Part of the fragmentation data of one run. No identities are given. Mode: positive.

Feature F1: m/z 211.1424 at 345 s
83.0103 3
85.0935 3
86.0882 20
87.0927 3
109.0788 2
113.0924 1
125.0695 3
129.9688 4
138.1244 3
148.9394 2
154.0693 5
164.0704 4
166.1103 3
183.1458 6
189.0771 5
201.1212 5
205.0000 5
211.1412 100

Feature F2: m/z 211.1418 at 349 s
86.0883 26
96.0755 5
98.0532 11
107.0777 6
114.0850 4
124.0982 4
127.0363 4
140.9403 9
143.9932 4
154.0892 5
179.9871 5
183.1495 6
189.0820 6
211.1416 100

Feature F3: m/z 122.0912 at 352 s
105.0647 100
106.0686 21
122.0914 34

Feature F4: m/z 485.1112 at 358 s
80.9412 28
90.9712 10
154.0668 8
209.0070 7
234.8960 6
240.0673 9
250.9771 10
258.1090 12
261.0387 6
312.9051 7
317.9939 7
376.1036 7
388.9424 8
401.7668 8
429.9458 10
445.9261 9
459.0484 7
459.2242 6
482.0695 8
482.2932 12
483.3562 9
485.1161 100

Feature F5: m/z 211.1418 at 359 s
84.9539 6
86.0886 19
87.0935 7
98.0156 6
98.0504 7
114.0858 6
135.1215 8
138.1281 11
149.0101 8
154.0654 7
168.9965 9
170.9850 7
183.1515 17
190.0509 5
209.1247 12
211.1445 100

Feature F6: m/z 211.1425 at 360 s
84.9532 5
85.0960 8
86.0686 4
98.0503 11
114.0857 7
138.1221 6
150.1206 6
155.0719 6
155.1487 8
163.0256 7
167.1076 7
183.1490 14
191.9395 8
211.1409 100

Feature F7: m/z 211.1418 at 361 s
82.0677 8
86.0883 11
98.0556 9
98.9708 7
138.1220 11
149.0050 5
153.0537 9
154.0714 4
155.0751 5
167.0526 3
168.1515 6
183.1261 3
183.1474 7
189.9087 3
192.0304 5
211.1424 100

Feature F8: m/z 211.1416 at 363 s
86.0908 15
98.0523 6
108.0474 4
115.0892 4
138.1209 8
149.0814 5
154.0603 8
155.1563 4
170.1018 4
183.1510 17
184.1533 6
184.8801 6
185.0213 4
211.1416 100

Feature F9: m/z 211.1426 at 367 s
81.0242 4
84.9520 2
86.0874 11
98.0547 5
138.1230 3
155.0763 5
183.1459 9
209.1232 5
211.1414 100

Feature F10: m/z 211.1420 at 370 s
83.0743 7
86.0876 4
98.0531 14
122.0752 7
139.0856 6
170.1956 4
183.1479 13
186.9788 6
194.1219 8
198.9622 5
211.1416 100

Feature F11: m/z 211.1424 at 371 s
86.0883 6
97.9859 3
110.0636 4
114.0857 5
155.1427 3
168.0603 3
183.1504 11
185.0220 2
185.1678 4
188.9520 4
195.1371 3
211.1412 100

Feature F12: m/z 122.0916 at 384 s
79.0479 10
99.0022 6
105.0637 100
122.0931 9

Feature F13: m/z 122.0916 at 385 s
75.9339 5
105.0636 100
106.0679 4
110.0137 5
122.0908 23

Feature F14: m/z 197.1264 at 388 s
98.0533 26
121.0665 5
124.1027 3
133.9585 7
140.9457 7
151.9751 5
154.0768 10
161.9659 4
169.1313 13
193.0020 6
197.1256 100

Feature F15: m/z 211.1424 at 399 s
86.0878 13
98.0908 6
111.0744 4
111.1101 4
114.0788 4
137.0674 3
138.1228 4
154.0726 3
183.1436 4
184.0713 5
211.1435 100

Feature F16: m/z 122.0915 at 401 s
98.0008 7
98.9358 4
103.0516 6
105.0261 3
105.0634 100
106.0665 4
107.0157 7
122.0914 23

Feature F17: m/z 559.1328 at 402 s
80.9423 1
223.0620 3
224.0572 2
225.0376 5
226.9927 1
265.0885 1
298.0836 1
299.0805 1
301.2036 2
341.0479 1
355.0637 1
356.0473 1
356.0695 1
356.1019 1
357.0782 2
360.1835 1
373.0923 2
374.1056 2
431.0786 2
516.9295 1
548.5777 2
559.1318 100

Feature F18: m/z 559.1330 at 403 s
91.0445 2
177.0320 1
225.0560 4
227.0371 1
272.8905 2
285.0273 2
287.0111 2
297.0047 2
297.0725 1
301.2104 4
305.0131 2
355.0660 3
356.0776 1
357.0678 5
371.1028 2
372.0906 2
373.0951 3
374.0992 2
376.0909 1
557.3714 1
557.4877 2
559.1332 100

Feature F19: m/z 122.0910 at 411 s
79.0477 6
92.8959 5
103.0507 10
105.0641 100
105.1058 4
108.0055 12
122.0909 14

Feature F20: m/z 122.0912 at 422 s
93.9510 5
103.0461 6
105.0623 100
106.0669 3
122.0928 19

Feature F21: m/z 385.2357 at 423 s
80.9434 11
133.9684 6
177.0141 4
178.1544 6
190.0852 9
241.9839 7
267.0678 5
321.0542 4
324.2057 5
341.0703 6
347.2592 7
383.2623 4
385.2381 100

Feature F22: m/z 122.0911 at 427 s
79.0494 13
94.0563 5
105.0637 100
106.0674 20
114.9983 8
122.0903 23

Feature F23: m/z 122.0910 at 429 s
79.0478 19
104.0446 10
105.0641 100
118.9629 9
122.0894 23

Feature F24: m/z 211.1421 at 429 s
86.0903 27
97.0644 5
98.0542 4
140.1419 5
154.0744 4
156.1498 3
211.1437 100

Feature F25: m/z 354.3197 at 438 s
79.0133 41
95.0078 34
97.0919 9
98.0079 10
107.0460 11
117.0695 24
130.9963 11
131.0872 39
131.9667 14
133.0981 14
143.0873 11
145.0797 10
147.0721 10
227.2011 15
263.2431 12
283.2447 10
284.0614 13
313.2896 44
314.3073 13
315.9657 11
331.3048 100
332.3032 22

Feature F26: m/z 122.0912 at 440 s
80.0476 4
105.0622 100
106.0702 10
110.0074 8
122.0924 29

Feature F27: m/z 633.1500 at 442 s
86.0914 3
144.9600 2
223.0686 4
225.0434 5
226.0460 3
227.0207 2
267.2655 2
283.0155 3
285.0090 3
287.0175 2
297.0892 2
299.0694 6
356.0805 2
358.0661 4
372.1072 3
373.0961 3
374.1044 2
509.4561 3
520.0928 2
575.0543 2
631.4470 2
633.1505 100

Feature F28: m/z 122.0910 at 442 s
79.0473 22
103.0488 12
105.0629 100
106.0679 6

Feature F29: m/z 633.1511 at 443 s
190.9968 1
209.0119 2
223.0571 2
223.0847 1
224.0743 1
225.0467 3
227.0228 1
270.0128 1
284.8171 1
286.0287 1
287.0161 2
288.0099 1
301.0549 2
319.8785 1
343.0206 1
355.0656 3
357.0670 4
359.0629 1
371.0987 1
373.1009 6
457.0671 1
633.1505 100

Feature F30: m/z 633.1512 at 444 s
168.0741 4
173.0679 5
190.1080 6
200.8585 6
225.0454 6
283.0638 7
285.9997 8
287.0089 6
299.0536 4
300.0701 6
313.1784 6
356.0723 6
361.0254 4
373.0982 9
409.0250 4
422.7268 5
432.0886 4
432.2525 5
445.1283 10
509.4511 7
631.4200 5
633.1508 100

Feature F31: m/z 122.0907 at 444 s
103.0495 14
105.0632 100
106.0689 10
122.0899 29

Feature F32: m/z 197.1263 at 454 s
100.0739 9
124.0931 5
141.1398 12
156.1386 9
163.0799 10
180.1490 7
197.1265 100

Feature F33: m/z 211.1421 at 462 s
84.0360 8
86.0917 19
97.0583 5
108.0740 8
113.0654 7
114.0816 5
153.0587 5
154.0605 7
183.1404 17
211.1436 100

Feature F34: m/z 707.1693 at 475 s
137.0898 2
184.8870 2
224.0659 2
225.0390 6
225.0676 3
226.0412 2
226.0518 2
283.0386 2
285.0140 4
298.0809 3
299.0679 4
300.0732 4
355.0729 3
356.0672 5
371.1027 6
372.1081 5
373.1018 9
375.0675 2
429.0838 2
430.0909 2
445.1373 2
707.1693 100

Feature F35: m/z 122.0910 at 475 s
98.0043 14
105.0645 100
122.0899 21

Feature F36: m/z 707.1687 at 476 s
149.0446 2
167.0518 2
223.0673 2
224.0611 2
225.0414 6
226.0420 1
227.0453 1
285.0134 2
286.0073 4
299.0547 2
300.0617 4
301.0576 1
357.0590 2
359.0293 3
371.1080 3
373.1019 4
373.1422 1
375.0912 2
430.0796 3
445.1293 2
447.1194 2
707.1681 100

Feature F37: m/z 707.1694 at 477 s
80.9372 3
118.0779 3
167.0507 3
211.0045 3
223.0611 4
225.0448 3
277.2126 3
285.0090 3
297.0824 3
298.0839 3
299.0676 6
300.0614 7
356.0704 5
357.0674 10
371.1028 3
372.0968 6
373.0910 8
397.2141 3
430.0855 5
431.1091 3
524.9817 3
707.1708 100

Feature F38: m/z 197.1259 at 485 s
84.0393 6
100.0742 8
101.0723 6
141.1257 13
154.0596 7
169.1276 27
180.9817 6
197.1259 100

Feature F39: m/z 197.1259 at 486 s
83.0426 4
100.0670 4
124.1137 7
139.1346 4
141.1314 4
141.9741 8
169.1249 12
180.1203 7
197.1267 100

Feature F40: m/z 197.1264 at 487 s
105.0241 6
121.0960 11
154.0682 16
169.1293 5
180.0990 5
181.0714 7
195.1482 11
197.1268 100

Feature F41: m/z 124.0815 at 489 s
106.0709 27
116.9580 9
124.0809 100

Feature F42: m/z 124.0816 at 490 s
80.0496 5
83.0499 7
106.0630 6
124.0816 100

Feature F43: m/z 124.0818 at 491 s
106.0688 11
124.0821 100

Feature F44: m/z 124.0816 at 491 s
81.0252 7
83.0477 10
106.0673 14
124.0813 100

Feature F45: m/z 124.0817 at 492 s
106.0667 6
124.0810 100

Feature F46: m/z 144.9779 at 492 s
117.9501 6
118.0606 11
121.9599 100
122.9564 10
123.9591 14
131.9609 10
144.9761 29

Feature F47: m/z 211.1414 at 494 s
86.0906 22
87.0950 9
97.0957 5
98.0529 15
114.0767 5
138.1249 6
151.0334 5
164.0728 4
211.1427 100

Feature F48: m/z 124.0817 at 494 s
80.0415 4
83.0545 7
106.0664 14
124.0819 100

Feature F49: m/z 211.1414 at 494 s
82.9326 5
86.0882 18
93.0649 6
94.0597 6
114.0849 13
126.0739 8
127.0766 5
136.1193 6
140.1353 7
154.0651 4
154.0844 7
155.1505 7
171.1125 10
183.1452 5
211.1415 100

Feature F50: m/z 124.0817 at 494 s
83.0561 17
96.0346 6
105.0621 7
106.0658 14
124.0823 100

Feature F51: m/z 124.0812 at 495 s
123.0877 7
124.0305 15
124.0465 10
124.0824 100

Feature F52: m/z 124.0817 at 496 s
83.0487 6
106.0667 12
122.0629 5
124.0814 100

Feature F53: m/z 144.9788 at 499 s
116.9548 4
120.9667 5
121.9329 4
121.9620 100
131.9574 15
144.9807 19

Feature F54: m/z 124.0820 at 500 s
83.0543 7
84.0470 5
106.0684 10
124.0811 100

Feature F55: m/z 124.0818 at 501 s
83.0503 6
106.0695 18
107.0727 10
124.0824 100

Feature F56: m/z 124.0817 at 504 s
123.0812 4
123.9626 7
124.0367 15
124.0799 100

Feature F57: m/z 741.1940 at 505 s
149.0411 21
167.0526 38
225.0389 18
239.0934 32
267.0049 13
281.0490 18
285.0062 11
299.0605 100
300.0621 25
301.0595 19
355.0668 26
359.0293 38
360.0304 15
361.0274 12
415.0367 9
416.0304 13
416.0674 9
429.0891 30
430.0979 11
503.1075 18
504.0569 8
504.1028 11

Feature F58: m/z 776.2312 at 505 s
190.8996 15
223.0605 38
224.0672 13
225.0435 53
226.0449 26
281.0498 23
283.0292 27
285.0084 34
286.0062 15
297.0858 38
299.0630 83
300.0627 24
303.0135 16
355.0708 74
359.0247 19
371.1010 100
372.0975 42
429.0861 29
431.0934 15
445.1116 48
446.1183 40
447.1233 13

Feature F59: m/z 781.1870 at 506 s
162.9084 5
167.0528 6
173.0815 7
207.0319 4
223.0716 5
225.0396 7
225.0608 10
237.1304 5
297.0656 4
300.0652 4
355.0668 6
356.0745 11
357.0662 4
367.7751 4
371.1001 4
372.1107 8
373.0902 7
429.0953 4
443.1208 4
446.1262 12
779.3493 6
781.1854 100

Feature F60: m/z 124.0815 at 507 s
83.0517 10
107.0467 4
124.0809 100

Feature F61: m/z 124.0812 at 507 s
78.0255 4
83.0541 10
84.0461 4
106.0666 17
107.0718 5
124.0795 100

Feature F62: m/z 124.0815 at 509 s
83.0507 10
84.0346 7
105.0637 8
106.0624 7
108.0349 6
124.0798 100

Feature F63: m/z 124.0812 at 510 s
106.0641 7
124.0828 100

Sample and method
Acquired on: maXis
Study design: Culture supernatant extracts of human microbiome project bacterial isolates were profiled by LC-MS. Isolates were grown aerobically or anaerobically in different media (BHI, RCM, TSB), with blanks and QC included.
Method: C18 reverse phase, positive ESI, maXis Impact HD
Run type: blank
Data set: HMP cultures full set
Keywords: bacteria, cultures, gut
Repository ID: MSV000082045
